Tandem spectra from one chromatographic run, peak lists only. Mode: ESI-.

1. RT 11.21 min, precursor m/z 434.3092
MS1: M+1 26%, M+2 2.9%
337.3098 <100>
312.2882 <53>
139.0236 <68>

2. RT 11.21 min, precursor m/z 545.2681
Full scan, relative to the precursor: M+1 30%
185.0594 <77>
126.9048 <100>

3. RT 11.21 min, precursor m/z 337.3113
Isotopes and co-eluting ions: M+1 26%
337.3096 <100>

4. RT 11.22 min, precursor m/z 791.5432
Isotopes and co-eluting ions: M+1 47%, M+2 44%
791.5445 <100>
255.2317 <12>
126.9026 <15>

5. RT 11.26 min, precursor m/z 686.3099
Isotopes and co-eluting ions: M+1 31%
642.5740 <45>
641.5741 <100>
312.2875 <16>
126.9042 <27>

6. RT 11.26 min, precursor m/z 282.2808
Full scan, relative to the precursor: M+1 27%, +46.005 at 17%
281.2501 <100>

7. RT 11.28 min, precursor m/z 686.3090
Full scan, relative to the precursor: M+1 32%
642.5752 <70>
641.5732 <100>
312.2907 <21>

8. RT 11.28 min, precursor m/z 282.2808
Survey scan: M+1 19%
281.2532 <100>

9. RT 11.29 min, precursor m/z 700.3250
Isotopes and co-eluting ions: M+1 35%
642.5768 <24>
641.5725 <100>
476.2722 <18>
313.2978 <11>
312.2900 <50>
285.0008 <7>
126.9048 <8>

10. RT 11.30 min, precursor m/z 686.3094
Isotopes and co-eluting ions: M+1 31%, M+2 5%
642.5751 <54>
641.5723 <100>
432.2431 <20>
313.2981 <24>
312.2917 <92>
126.9058 <25>

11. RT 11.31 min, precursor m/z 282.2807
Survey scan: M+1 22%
282.2784 <100>

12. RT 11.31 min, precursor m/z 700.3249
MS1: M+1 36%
642.5773 <30>
641.5715 <99>
540.2793 <8>
540.2487 <12>
516.2846 <20>
497.2832 <9>
496.2860 <9>
476.2826 <8>
456.2711 <20>
416.2531 <9>
313.2999 <8>
313.2920 <13>
312.2928 <100>
126.9068 <9>

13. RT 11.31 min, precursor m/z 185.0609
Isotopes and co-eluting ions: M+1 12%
185.0592 <100>

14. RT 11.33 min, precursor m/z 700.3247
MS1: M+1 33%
642.5745 <35>
641.5757 <70>
641.5375 <15>
540.2670 <9>
516.2863 <10>
497.2875 <10>
496.2871 <14>
477.2760 <10>
476.2752 <41>
456.2718 <8>
313.2939 <24>
312.2920 <100>
305.0011 <16>
264.9893 <9>

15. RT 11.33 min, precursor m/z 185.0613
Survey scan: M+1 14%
185.0610 <100>

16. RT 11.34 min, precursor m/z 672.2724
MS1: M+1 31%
463.6939 <1>
325.9894 <1>
283.2831 <15>
282.2808 <100>

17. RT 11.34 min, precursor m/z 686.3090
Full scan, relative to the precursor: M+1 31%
642.5714 <31>
641.5747 <97>
313.2922 <25>
312.2919 <100>
277.1802 <19>
264.9915 <19>
221.9957 <23>

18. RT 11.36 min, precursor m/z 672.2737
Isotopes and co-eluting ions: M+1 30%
480.4303 <1>
326.2615 <1>
284.2889 <1>
283.2841 <19>
282.2809 <100>
126.9052 <1>

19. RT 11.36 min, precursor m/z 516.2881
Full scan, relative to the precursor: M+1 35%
473.3901 <100>
436.2625 <81>

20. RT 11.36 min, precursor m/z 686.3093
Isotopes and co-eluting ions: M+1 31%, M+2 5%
642.5802 <57>
641.5748 <36>
496.2770 <21>
476.2792 <33>
391.0246 <18>
313.2967 <19>
312.2896 <100>

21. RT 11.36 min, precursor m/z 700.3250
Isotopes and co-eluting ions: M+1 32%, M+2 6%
642.5812 <12>
641.5721 <31>
580.2859 <4>
516.2881 <8>
496.2838 <16>
476.2709 <20>
456.2638 <4>
436.2657 <6>
391.0255 <5>
313.2953 <9>
312.2911 <100>
284.9961 <4>
264.9886 <7>
227.1668 <4>

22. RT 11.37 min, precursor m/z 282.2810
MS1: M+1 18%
282.2794 <100>

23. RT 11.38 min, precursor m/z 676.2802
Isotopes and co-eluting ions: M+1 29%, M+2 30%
601.4542 <24>
284.2849 <53>
283.2831 <100>
282.2820 <58>

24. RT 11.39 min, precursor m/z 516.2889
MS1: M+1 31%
126.9055 <100>

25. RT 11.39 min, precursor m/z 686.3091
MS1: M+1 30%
642.5779 <19>
641.5723 <62>
324.3557 <15>
313.2888 <18>
312.2906 <100>

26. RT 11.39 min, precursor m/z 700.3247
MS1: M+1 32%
642.5698 <15>
642.5482 <5>
641.5732 <50>
540.2694 <7>
516.2819 <6>
501.0683 <8>
496.2871 <12>
476.2765 <30>
456.2732 <10>
313.2968 <18>
313.2880 <5>
312.2906 <100>
305.0044 <9>
264.9939 <6>

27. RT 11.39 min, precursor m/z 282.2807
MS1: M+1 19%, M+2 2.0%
282.2823 <100>

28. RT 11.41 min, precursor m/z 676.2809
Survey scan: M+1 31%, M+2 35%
325.0088 <42>
283.2833 <100>
268.1167 <40>

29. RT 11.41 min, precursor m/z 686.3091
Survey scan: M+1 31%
641.5685 <49>
476.2760 <16>
457.2753 <19>
313.2968 <19>
312.2920 <100>
312.2715 <16>

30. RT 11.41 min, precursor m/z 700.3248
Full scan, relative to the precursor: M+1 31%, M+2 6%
642.5856 <5>
641.5743 <33>
517.2875 <4>
516.2884 <10>
497.2808 <4>
496.2846 <14>
476.2702 <13>
456.2706 <9>
328.2884 <5>
313.2919 <18>
312.2919 <100>
305.0026 <4>
284.9979 <6>
264.9925 <9>

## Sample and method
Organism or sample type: Asparagopsis taxiformis
MS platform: Bruker timsTOF
This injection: sampling year: 2022; time: Winter; material: gametophyte thalli; month: 12; sample source: sample; site: Bat galim
Study: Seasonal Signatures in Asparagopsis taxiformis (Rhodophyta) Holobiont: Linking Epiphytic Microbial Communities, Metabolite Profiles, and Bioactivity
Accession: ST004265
